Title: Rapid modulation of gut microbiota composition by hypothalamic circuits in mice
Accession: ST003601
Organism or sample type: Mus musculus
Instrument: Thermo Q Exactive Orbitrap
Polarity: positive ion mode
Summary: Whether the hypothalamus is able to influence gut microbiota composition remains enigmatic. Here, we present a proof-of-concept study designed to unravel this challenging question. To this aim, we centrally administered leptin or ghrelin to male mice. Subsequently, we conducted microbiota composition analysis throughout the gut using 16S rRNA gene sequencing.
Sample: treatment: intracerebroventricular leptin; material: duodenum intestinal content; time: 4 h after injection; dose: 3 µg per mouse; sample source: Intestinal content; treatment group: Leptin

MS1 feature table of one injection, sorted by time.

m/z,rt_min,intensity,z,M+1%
547.3043,7.09,5.6e5,-,-
146.0923,7.09,3.0e5,-,-
129.0658,7.09,3.0e5,-,-
115.0501,7.09,2.4e5,-,-
86.0961,7.09,1.8e5,-,-
132.0655,7.09,1.7e5,-,-
220.1176,7.09,1.3e5,-,-
118.0498,7.09,1.3e5,-,-
355.2838,7.09,1.2e5,-,-
154.0610,7.09,1.2e5,-,-
171.0763,7.09,9.8e4,-,-
62.0369,7.09,8.8e4,-,-
146.0812,7.09,7.4e4,-,-
127.0502,7.09,7.1e4,-,-
203.1389,7.15,1.7e6,1,10
118.0862,7.15,1.7e6,-,-
70.0652,7.15,1.1e6,-,-
165.1022,7.15,7.8e5,-,-
72.0808,7.15,6.0e5,-,-
148.0426,7.15,5.8e5,-,-
202.1437,7.15,5.3e5,-,-
429.3067,7.15,5.2e5,1,22
288.1915,7.15,5.1e5,-,-
230.1385,7.15,4.8e5,-,-
186.1488,7.15,4.1e5,-,-
302.1959,7.15,3.0e5,-,-
229.1543,7.15,2.5e5,-,-
330.2277,7.15,1.9e5,-,-
369.3511,7.15,1.7e5,1,25
227.1752,7.15,1.4e5,-,-
364.2227,7.15,1.4e5,-,-
173.0920,7.15,1.3e5,-,-
336.1914,7.15,1.3e5,-,-
84.0443,7.15,1.3e5,-,-
174.1124,7.15,1.2e5,-,-
199.1805,7.15,1.1e5,-,-
102.1277,7.15,1.1e5,-,-
344.2276,7.15,1.1e5,-,-
224.1279,7.15,7.2e4,-,-
181.0719,7.15,6.9e4,-,-
190.1437,7.15,6.3e4,-,-
95.0565,7.15,4.9e4,-,-
142.1226,7.20,1.9e6,-,-
130.1590,7.20,1.8e6,-,-
416.3002,7.20,1.7e6,1,23
118.1226,7.20,1.2e6,1,7
116.0706,7.20,1.0e6,-,-
549.3202,7.20,8.8e5,-,-
264.1261,7.20,8.8e5,-,-
558.2334,7.20,6.9e5,-,-
158.0964,7.20,5.6e5,-,-
270.1332,7.20,5.5e5,-,-
374.2535,7.20,5.5e5,-,-
247.1650,7.20,5.4e5,-,-
310.1466,7.20,4.5e5,1,27
156.1383,7.20,4.1e5,-,-
154.0862,7.20,3.6e5,-,-
138.0913,7.20,3.3e5,-,-
202.0896,7.20,2.4e5,-,-
129.1021,7.20,2.2e5,-,-
61.0286,7.20,1.6e5,-,-
105.0699,7.20,1.3e5,-,-
140.0705,7.20,1.3e5,-,-
346.2331,7.20,1.2e5,-,-
123.0997,7.20,1.1e5,-,-
220.1000,7.20,1.1e5,-,-
172.1330,7.20,1.1e5,-,-
182.1539,7.20,1.1e5,-,-
81.0422,7.20,1.0e5,-,-
256.1751,7.20,8.8e4,-,-
194.0924,7.20,8.3e4,-,-
145.1084,7.20,6.9e4,-,-
377.3241,7.20,6.8e4,-,-
256.2633,7.20,6.7e4,-,-
171.1126,7.20,6.6e4,-,-
121.0648,7.20,6.5e4,-,-
243.1701,7.20,6.4e4,-,-
115.0632,7.20,6.0e4,-,-
267.1714,7.20,4.8e4,-,-
176.1134,7.20,4.5e4,-,-
227.1389,7.20,4.3e4,-,-
224.0950,7.26,6.5e5,-,-
342.1908,7.26,3.9e5,-,-
174.1488,7.26,3.6e5,-,-
475.2912,7.26,2.3e5,-,-
71.0491,7.26,5.7e4,-,-
151.0587,7.26,5.2e4,-,-
106.0670,7.31,1.6e6,-,-
346.3311,7.31,1.2e6,-,-
514.1600,7.31,8.5e5,1,23
318.2093,7.31,6.9e5,-,-
350.1012,7.31,6.4e5,-,-
235.1109,7.31,5.2e5,-,-
194.1175,7.31,4.6e5,-,-
812.5439,7.31,4.2e5,1,39
83.0801,7.31,3.8e5,-,-
96.0807,7.31,3.6e5,-,-
836.5416,7.31,3.2e5,1,55
330.1908,7.31,2.9e5,-,-
99.0917,7.31,2.1e5,-,-
